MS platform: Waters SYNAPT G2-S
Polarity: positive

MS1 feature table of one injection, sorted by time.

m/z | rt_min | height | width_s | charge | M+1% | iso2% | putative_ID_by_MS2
316.212 | 3.64 | 6.0e3 | 16 | - | - | - |
363.143 | 3.72 | 2.2e6 | 17 | 1 | 18 | 2 | C19H23O7+
421.146 | 3.72 | 1.6e6 | 12 | 1 | 18 | 3 | C19H26NaO9+
159.117 | 3.72 | 1.1e6 | 17 | 1 | 10 | - | C12H15+
381.154 | 3.72 | 4.8e5 | 17 | 1 | 17 | - |
819.302 | 3.72 | 2.3e5 | 12 | 1 | 36 | 9 |
345.133 | 3.72 | 1.3e5 | 17 | 1 | 17 | 3 | C19H21O6+
299.127 | 3.72 | 7.9e4 | 17 | 1 | 17 | - |
281.117 | 3.72 | 7.5e4 | 17 | - | - | - |
271.133 | 3.72 | 7.0e4 | 17 | - | - | - |
327.122 | 3.72 | 6.6e4 | 17 | 1 | 18 | - |
816.293 | 3.72 | 4.6e4 | 34 | 2 | 88 | - |
253.122 | 3.72 | 4.5e4 | 17 | - | - | - |
199.112 | 3.72 | 4.2e4 | 17 | - | - | - |
227.106 | 3.72 | 3.3e4 | 17 | - | - | - |
317.138 | 3.72 | 3.2e4 | 17 | 1 | 19 | - |
283.132 | 3.72 | 2.9e4 | 25 | - | - | - |
201.127 | 3.72 | 2.6e4 | 17 | - | - | - |
265.122 | 3.72 | 2.5e4 | 17 | - | - | - |
171.117 | 3.72 | 2.4e4 | 20 | - | - | - |
309.112 | 3.72 | 1.5e4 | 25 | - | - | - |
255.138 | 3.72 | 1.4e4 | 17 | - | - | - |
225.127 | 3.72 | 1.4e4 | 25 | - | - | - |
237.127 | 3.72 | 1.3e4 | 25 | - | - | - |
459.196 | 3.72 | 1.3e4 | 25 | - | - | - |
302.196 | 3.72 | 1.2e4 | 13 | - | - | - |
608.210 | 3.72 | 1.2e4 | 20 | - | - | - |
263.106 | 3.72 | 1.1e4 | 17 | - | - | - |
400.126 | 3.72 | 1.1e4 | 12 | 2 | 36 | - |
483.146 | 3.72 | 1.1e4 | 17 | 1 | 22 | - |
835.269 | 3.72 | 1.1e4 | 12 | 1 | 39 | - |
399.164 | 3.72 | 1.0e4 | 33 | - | - | - |
235.111 | 3.72 | 9.1e3 | 17 | - | - | - |
213.127 | 3.72 | 9.1e3 | 17 | - | - | - |
141.070 | 3.72 | 7.8e3 | 17 | - | - | - |
143.086 | 3.72 | 7.6e3 | 32 | - | - | - |
145.065 | 3.72 | 7.5e3 | 17 | - | - | - |
210.054 | 3.72 | 7.2e3 | 25 | 2 | 18 | - |
197.132 | 3.72 | 7.2e3 | 17 | - | - | - |
377.090 | 3.72 | 7.0e3 | 17 | 1 | 17 | - |
